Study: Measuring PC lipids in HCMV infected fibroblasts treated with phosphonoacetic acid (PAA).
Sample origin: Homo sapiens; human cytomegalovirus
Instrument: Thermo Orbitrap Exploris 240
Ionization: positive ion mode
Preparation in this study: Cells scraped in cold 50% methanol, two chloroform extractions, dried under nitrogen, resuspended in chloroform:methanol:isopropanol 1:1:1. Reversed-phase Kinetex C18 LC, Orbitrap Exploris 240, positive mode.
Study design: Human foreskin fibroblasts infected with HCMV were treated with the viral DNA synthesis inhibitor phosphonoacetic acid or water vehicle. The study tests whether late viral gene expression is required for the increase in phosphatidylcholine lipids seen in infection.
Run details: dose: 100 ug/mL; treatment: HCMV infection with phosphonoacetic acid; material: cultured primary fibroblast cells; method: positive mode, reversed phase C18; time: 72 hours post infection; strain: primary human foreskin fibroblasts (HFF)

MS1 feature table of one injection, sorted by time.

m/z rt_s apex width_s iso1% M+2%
850.786 733 1.5e7 6 55 17
934.879 733 5.9e6 6 69 24
920.863 733 3.8e6 7 70 22
855.741 733 2.2e6 6 57 19
906.848 733 2.1e6 7 82 -
871.715 733 8.2e5 5 49 27
1267.203 734 3.5e6 4 81 45
647.574 734 2.3e6 5 46 -
1272.158 734 2.0e6 5 93 52
684.665 734 1.7e6 4 41 -
642.618 734 1.4e6 4 53 -
726.708 734 1.1e6 11 42 -
1250.176 734 9.6e5 4 - -
718.649 735 3.7e6 6 52 15
760.696 735 8.4e5 5 67 -
1293.219 735 1.9e6 4 94 57
1299.178 735 1.4e6 4 - -
1298.173 735 1.0e6 5 - -
492.405 736 2.9e7 824 31 6
478.389 736 2.7e7 688 28 5
918.848 736 3.7e6 7 57 -
932.864 736 2.1e6 8 75 -
876.801 737 1.8e7 6 60 21
960.895 737 6.6e6 7 67 24
946.879 737 4.7e6 6 65 22
881.756 737 2.2e6 7 79 23
386.378 737 1.0e6 7 36 -
452.364 737 8.4e5 723 - -
369.352 738 1.0e8 6 30 4
668.634 738 4.9e7 5 47 12
1319.234 738 2.9e7 4 102 51
710.681 738 1.2e7 6 52 13
673.589 738 1.1e7 6 51 13
1324.190 738 8.3e6 6 93 52
752.728 738 5.7e6 7 61 16
724.696 738 4.9e6 6 55 -
738.712 738 3.8e6 6 48 13
1019.951 738 3.8e6 5 66 27
689.563 738 2.3e6 6 57 13
1302.208 738 1.9e6 5 83 37
1974.787 738 1.3e6 5 171 -
1340.163 738 1.0e6 5 96 48
651.607 738 8.6e5 4 45 -
1063.866 739 1.0e6 7 81 45
926.817 741 1.2e6 11 71 -
902.817 742 5.4e6 8 67 24
986.911 742 2.4e6 7 68 23
944.864 742 1.8e6 8 81 -
972.895 742 1.7e6 8 66 -
907.772 742 8.6e5 7 77 25
958.879 743 1.2e6 7 64 -
744.665 743 1.1e6 6 59 18
864.801 745 1.1e6 8 56 18
694.650 746 4.9e6 6 57 16
736.696 746 2.2e6 6 53 -
778.743 746 1.7e6 6 63 17
699.605 746 1.4e6 6 55 11
750.712 746 1.1e6 6 60 -
764.728 746 9.9e5 6 57 -
890.817 750 8.4e5 7 65 -
852.801 753 3.5e6 5 63 21
936.894 753 1.7e6 7 62 25
894.848 753 1.5e6 5 61 17
922.876 753 9.8e5 9 79 25
908.864 753 8.8e5 6 64 23
720.665 755 2.0e6 6 49 18
762.712 755 9.0e5 6 72 -
878.817 758 6.9e6 6 60 22
962.911 758 3.4e6 6 70 24
920.864 758 2.8e6 6 65 -
948.894 758 1.9e6 7 60 24
934.879 758 1.8e6 6 67 -
883.772 758 8.4e5 6 53 21
904.832 762 6.7e6 6 63 25
988.926 762 2.9e6 6 67 26
946.879 762 2.2e6 6 60 -
974.910 762 1.9e6 6 71 21
960.895 762 1.4e6 7 66 -
675.605 762 1.3e6 5 51 18
746.681 762 1.1e6 6 57 19
712.697 762 1.1e6 5 69 18
1323.265 762 1.0e6 5 108 53
754.743 762 1.0e6 5 54 17
369.352 763 9.0e6 8 28 5
909.788 763 8.6e5 6 64 22
696.665 766 5.0e6 6 55 12
738.712 766 3.0e6 5 57 15
701.620 766 2.2e6 6 45 16
780.759 766 1.9e6 5 60 18
752.728 766 1.5e6 5 58 -
930.848 766 1.3e6 9 72 26
766.743 766 1.2e6 6 58 -
772.696 770 1.2e6 5 69 26
722.681 774 1.2e6 6 51 13
880.833 777 1.7e6 6 51 16
948.895 781 8.9e5 6 68 -
906.848 782 2.3e6 6 58 21
748.697 782 1.9e6 6 53 15
990.942 782 1.1e6 7 68 29
932.864 787 1.4e6 8 63 22
